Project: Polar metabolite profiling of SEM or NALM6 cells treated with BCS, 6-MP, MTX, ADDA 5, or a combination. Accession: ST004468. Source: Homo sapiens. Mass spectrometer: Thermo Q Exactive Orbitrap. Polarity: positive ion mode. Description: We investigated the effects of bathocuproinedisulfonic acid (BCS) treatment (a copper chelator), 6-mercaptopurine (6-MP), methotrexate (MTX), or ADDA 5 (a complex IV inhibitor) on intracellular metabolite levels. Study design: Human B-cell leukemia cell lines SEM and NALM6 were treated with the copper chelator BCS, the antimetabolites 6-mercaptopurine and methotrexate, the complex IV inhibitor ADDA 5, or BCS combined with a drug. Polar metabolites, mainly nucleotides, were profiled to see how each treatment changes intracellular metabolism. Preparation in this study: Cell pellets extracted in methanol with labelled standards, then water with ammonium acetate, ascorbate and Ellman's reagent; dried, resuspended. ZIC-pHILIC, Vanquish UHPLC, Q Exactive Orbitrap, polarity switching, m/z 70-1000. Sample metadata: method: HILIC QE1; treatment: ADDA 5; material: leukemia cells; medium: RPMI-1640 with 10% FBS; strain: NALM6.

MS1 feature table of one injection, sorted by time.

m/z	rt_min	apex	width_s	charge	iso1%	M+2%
319.065	6.09	7.4e5	22	-	-	-
116.075	6.09	6.0e5	18	-	-	-
75.075	6.09	5.2e5	19	-	-	-
85.028	6.09	4.9e5	14	-	-	-
195.076	6.09	4.1e5	16	-	-	-
320.078	6.09	2.9e5	24	-	-	-
228.061	6.09	2.8e5	10	-	-	-
116.076	6.09	2.6e5	14	-	-	-
121.062	6.09	2.5e5	16	-	-	-
118.050	6.09	2.4e5	21	-	-	-
116.037	6.09	2.2e5	21	-	-	-
405.113	6.09	1.9e5	14	-	-	-
424.108	6.09	1.6e5	18	-	-	-
255.097	6.09	1.5e5	19	-	-	-
117.077	6.09	1.5e5	11	-	-	-
512.096	6.09	1.5e5	11	-	-	-
174.127	6.09	1.4e5	152	-	-	-
302.098	6.09	1.4e5	13	-	-	-
304.102	6.09	1.3e5	56	-	-	-
284.076	6.09	1.3e5	13	-	-	-
350.107	6.09	1.2e5	11	-	-	-
383.054	6.09	1.1e5	10	-	-	-
192.050	6.11	6.4e5	16	-	-	-
102.127	6.11	6.1e5	39	-	-	-
230.065	6.11	5.7e5	29	-	-	-
344.108	6.11	5.6e5	13	-	-	-
121.081	6.11	4.7e5	18	-	-	-
221.113	6.11	4.3e5	39	-	-	-
186.076	6.11	4.1e5	43	-	-	-
169.060	6.11	4.1e5	26	-	-	-
321.128	6.11	3.8e5	26	-	-	-
117.067	6.11	3.8e5	8	-	-	-
539.006	6.11	3.7e5	11	-	-	-
161.092	6.11	3.6e5	11	-	-	-
156.065	6.11	3.2e5	32	-	-	-
233.065	6.11	3.2e5	13	-	-	-
229.154	6.11	3.1e5	19	-	-	-
403.097	6.11	3.0e5	22	-	-	-
379.106	6.11	2.9e5	11	-	-	-
384.152	6.11	2.9e5	10	-	-	-
